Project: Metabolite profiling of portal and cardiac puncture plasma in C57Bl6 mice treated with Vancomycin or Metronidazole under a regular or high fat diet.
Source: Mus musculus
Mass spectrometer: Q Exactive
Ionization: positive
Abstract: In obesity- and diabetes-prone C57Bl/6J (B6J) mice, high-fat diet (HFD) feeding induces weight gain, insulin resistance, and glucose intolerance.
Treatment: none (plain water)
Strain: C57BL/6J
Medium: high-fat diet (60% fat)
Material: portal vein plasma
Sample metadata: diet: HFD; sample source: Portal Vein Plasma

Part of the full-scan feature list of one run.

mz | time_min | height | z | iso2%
335.219 | 1.93 | 3.0e5 | - | -
252.143 | 1.93 | 2.9e5 | - | -
198.075 | 1.93 | 2.7e5 | - | -
102.710 | 1.93 | 2.7e5 | - | -
244.226 | 1.93 | 2.4e5 | - | -
436.230 | 1.93 | 2.3e5 | - | -
212.091 | 1.93 | 2.3e5 | - | -
163.132 | 1.94 | 1.8e6 | 1 | -
246.058 | 1.94 | 1.1e6 | - | -
261.131 | 1.94 | 6.6e5 | - | -
167.106 | 1.94 | 6.3e5 | - | -
370.059 | 1.94 | 6.0e5 | - | -
560.174 | 1.94 | 5.6e5 | - | -
216.158 | 1.94 | 5.6e5 | - | -
416.201 | 1.94 | 5.2e5 | - | -
181.025 | 1.94 | 5.1e5 | - | -
669.457 | 1.94 | 5.1e5 | - | -
150.091 | 1.94 | 4.9e5 | - | -
346.146 | 1.94 | 4.6e5 | - | -
198.051 | 1.94 | 4.4e5 | - | -
357.276 | 1.94 | 3.9e5 | - | -
426.319 | 1.94 | 3.6e5 | - | -
511.346 | 1.94 | 3.5e5 | - | -
115.075 | 1.94 | 3.3e5 | - | -
232.042 | 1.94 | 3.1e5 | - | -
673.280 | 1.94 | 3.0e5 | - | -
373.271 | 1.94 | 2.7e5 | - | -
245.192 | 1.94 | 2.6e5 | - | -
219.158 | 1.94 | 2.5e5 | - | -
510.201 | 1.94 | 2.5e5 | - | -
198.148 | 1.94 | 2.5e5 | - | -
197.153 | 1.94 | 2.4e5 | - | -
223.095 | 1.94 | 2.4e5 | - | -
482.401 | 1.94 | 2.3e5 | - | -
216.195 | 1.94 | 2.2e5 | - | -
187.132 | 1.94 | 2.2e5 | - | -
145.049 | 1.94 | 2.2e5 | - | -
342.064 | 1.94 | 2.0e5 | - | -
399.175 | 1.94 | 1.8e5 | - | -
324.236 | 1.94 | 1.8e5 | - | -
71.085 | 1.94 | 9.7e5 | - | -
288.215 | 1.94 | 8.3e5 | - | -
84.080 | 1.94 | 3.8e5 | - | -
395.223 | 1.94 | 3.0e5 | - | -
212.163 | 1.94 | 2.9e5 | - | -
201.147 | 1.94 | 2.5e5 | - | -
111.020 | 1.94 | 2.5e5 | - | -
647.153 | 1.94 | 2.0e5 | - | -
87.044 | 1.94 | 2.0e5 | - | -
152.070 | 1.94 | 1.8e5 | - | -
274.199 | 1.95 | 5.5e5 | - | -
131.533 | 1.95 | 4.0e5 | - | -
682.121 | 1.95 | 3.5e5 | - | -
242.173 | 1.95 | 3.4e5 | - | -
184.132 | 1.95 | 3.1e5 | - | -
683.127 | 1.95 | 2.5e5 | - | -
200.091 | 1.95 | 2.1e5 | - | -
178.093 | 1.95 | 2.0e5 | - | -
550.626 | 1.95 | 1.8e5 | - | -
105.090 | 1.95 | 7.9e5 | - | -
332.329 | 1.95 | 3.5e5 | - | -
224.184 | 1.95 | 2.4e5 | - | -
215.092 | 1.96 | 1.9e6 | - | -
87.080 | 1.96 | 8.4e5 | - | -
304.298 | 1.96 | 4.3e5 | 1 | -
172.132 | 1.96 | 1.8e5 | - | -
158.026 | 1.96 | 1.3e6 | - | -
344.225 | 1.96 | 3.2e5 | - | -
170.117 | 1.96 | 2.0e5 | - | -
131.106 | 1.96 | 1.9e5 | - | -
140.106 | 1.97 | 4.2e5 | - | -
262.178 | 1.97 | 2.9e5 | - | -
130.049 | 1.97 | 2.7e5 | - | -
131.117 | 1.97 | 2.0e5 | - | -
207.158 | 1.97 | 1.4e6 | - | -
202.143 | 1.97 | 2.0e5 | - | -
269.184 | 1.97 | 4.5e5 | - | -
203.127 | 1.98 | 2.3e5 | - | -
369.349 | 1.98 | 1.2e6 | 1 | -
286.210 | 1.98 | 8.2e5 | 1 | -
244.062 | 1.98 | 6.9e5 | - | -
79.021 | 1.98 | 5.0e5 | - | -
283.173 | 1.98 | 3.7e5 | - | -
85.039 | 1.98 | 2.0e5 | - | -
463.853 | 1.98 | 1.9e5 | - | -
156.039 | 1.99 | 2.6e6 | 1 | -
274.076 | 1.99 | 1.2e6 | 1 | -
83.060 | 1.99 | 1.2e6 | - | -
174.050 | 1.99 | 3.3e5 | - | -
196.125 | 1.99 | 3.1e5 | - | -
200.049 | 1.99 | 3.0e5 | - | -
133.085 | 1.99 | 2.7e5 | - | -
300.199 | 2.00 | 6.0e5 | - | -
177.043 | 2.00 | 3.6e5 | - | -
713.061 | 2.00 | 1.4e6 | 1 | 81
256.174 | 2.00 | 5.2e5 | - | -
217.055 | 2.00 | 2.8e5 | - | -
395.045 | 2.00 | 2.0e5 | - | -
711.064 | 2.01 | 1.2e6 | 1 | -
338.048 | 2.01 | 1.2e6 | - | -
340.045 | 2.01 | 1.0e6 | - | -
444.054 | 2.01 | 7.6e5 | - | -
717.055 | 2.01 | 6.6e5 | 1 | 39
179.040 | 2.01 | 4.0e5 | - | -
393.048 | 2.01 | 3.0e5 | - | -
283.048 | 2.01 | 2.9e5 | - | -
446.051 | 2.01 | 1.0e6 | - | -
336.051 | 2.01 | 7.1e5 | - | -
709.067 | 2.01 | 6.5e5 | 1 | -
448.048 | 2.01 | 6.0e5 | - | -
499.054 | 2.01 | 5.9e5 | - | -
342.042 | 2.01 | 4.5e5 | - | -
497.057 | 2.01 | 4.3e5 | - | -
501.051 | 2.01 | 4.3e5 | - | -
503.048 | 2.01 | 2.1e5 | - | -
495.060 | 2.01 | 2.0e5 | - | -
139.122 | 2.02 | 3.4e5 | - | -
233.156 | 2.02 | 3.4e5 | - | -
391.051 | 2.02 | 3.3e5 | - | -
287.042 | 2.02 | 3.0e5 | - | -
223.987 | 2.02 | 2.8e5 | - | -
320.241 | 2.02 | 2.2e5 | - | -
102.127 | 2.02 | 5.9e5 | - | -
285.045 | 2.02 | 4.6e5 | - | -
450.045 | 2.02 | 2.4e5 | - | -
460.266 | 2.02 | 2.3e5 | - | -
184.985 | 2.03 | 2.0e5 | - | -
130.060 | 2.03 | 4.2e5 | - | -
143.154 | 2.04 | 3.6e5 | - | -
209.077 | 2.05 | 2.4e5 | - | -
187.087 | 2.05 | 1.8e5 | - | -
378.282 | 2.06 | 2.3e5 | - | -
144.981 | 2.06 | 4.9e5 | - | -
167.153 | 2.06 | 3.1e5 | - | -
146.980 | 2.06 | 2.7e5 | - | -
240.179 | 2.06 | 2.2e5 | - | -
690.612 | 2.06 | 1.8e5 | - | -
171.185 | 2.07 | 3.9e5 | - | -
304.210 | 2.07 | 1.9e5 | - | -
370.059 | 2.09 | 4.9e5 | - | -
364.267 | 2.09 | 2.0e5 | - | -
429.370 | 2.11 | 2.1e5 | - | -
250.986 | 2.12 | 2.6e5 | - | -
387.085 | 2.12 | 8.1e5 | - | -
392.041 | 2.16 | 1.9e5 | - | -
624.442 | 2.18 | 2.3e5 | 1 | -
206.101 | 2.23 | 5.3e5 | - | -
269.173 | 2.23 | 6.9e5 | - | -
189.075 | 2.23 | 4.0e5 | - | -
334.220 | 2.23 | 2.7e5 | - | -
327.176 | 2.23 | 2.1e5 | - | -
333.188 | 2.25 | 1.2e6 | - | -
253.142 | 2.25 | 5.7e5 | - | -
306.189 | 2.25 | 4.4e5 | 1 | -
289.162 | 2.25 | 8.8e5 | 1 | -
432.182 | 2.25 | 1.9e5 | - | -
417.183 | 2.26 | 3.2e5 | 1 | -
350.215 | 2.26 | 3.2e5 | - | -
371.121 | 2.26 | 3.2e5 | - | -
136.021 | 2.26 | 1.8e5 | - | -
144.981 | 2.27 | 5.7e5 | - | -
373.128 | 2.27 | 4.2e5 | - | -
146.980 | 2.27 | 2.6e5 | - | -
81.069 | 2.27 | 3.0e5 | - | -
336.236 | 2.28 | 2.6e6 | 1 | 3
313.160 | 2.28 | 2.6e6 | 1 | 2
372.125 | 2.28 | 2.4e6 | - | -
389.151 | 2.28 | 3.8e5 | 1 | -
253.118 | 2.29 | 1.0e6 | 1 | -
149.059 | 2.29 | 5.5e5 | 1 | -
195.076 | 2.29 | 2.6e5 | - | -
220.117 | 2.29 | 2.5e6 | 1 | -
478.194 | 2.29 | 2.3e5 | - | -
141.054 | 2.30 | 7.8e5 | - | -
380.334 | 2.30 | 2.8e5 | 1 | -
137.059 | 2.30 | 1.8e6 | 1 | -
159.064 | 2.30 | 1.7e6 | 1 | -
109.064 | 2.30 | 2.6e5 | - | -
277.163 | 2.31 | 2.6e6 | 1 | -
155.069 | 2.31 | 2.4e6 | 1 | -
301.116 | 2.31 | 1.7e6 | 1 | -
234.132 | 2.31 | 1.7e6 | 1 | -
150.091 | 2.31 | 5.1e5 | - | -
81.069 | 2.31 | 4.7e5 | - | -
113.059 | 2.31 | 4.5e5 | - | -
181.085 | 2.31 | 4.5e5 | - | -
127.075 | 2.31 | 4.5e5 | - | -
299.145 | 2.31 | 4.5e5 | - | -
121.064 | 2.31 | 3.6e5 | - | -
539.109 | 2.31 | 2.8e5 | 1 | 60
441.245 | 2.31 | 2.3e5 | - | -
205.121 | 2.31 | 2.1e5 | - | -
111.043 | 2.31 | 2.1e5 | - | -
248.148 | 2.31 | 2.2e6 | 1 | -
155.106 | 2.31 | 2.0e6 | 1 | -
225.111 | 2.31 | 1.7e6 | 1 | 19
333.142 | 2.31 | 1.4e6 | 1 | -
261.131 | 2.31 | 1.2e6 | 1 | -
315.132 | 2.31 | 9.3e5 | 1 | -
137.095 | 2.31 | 8.6e5 | - | -
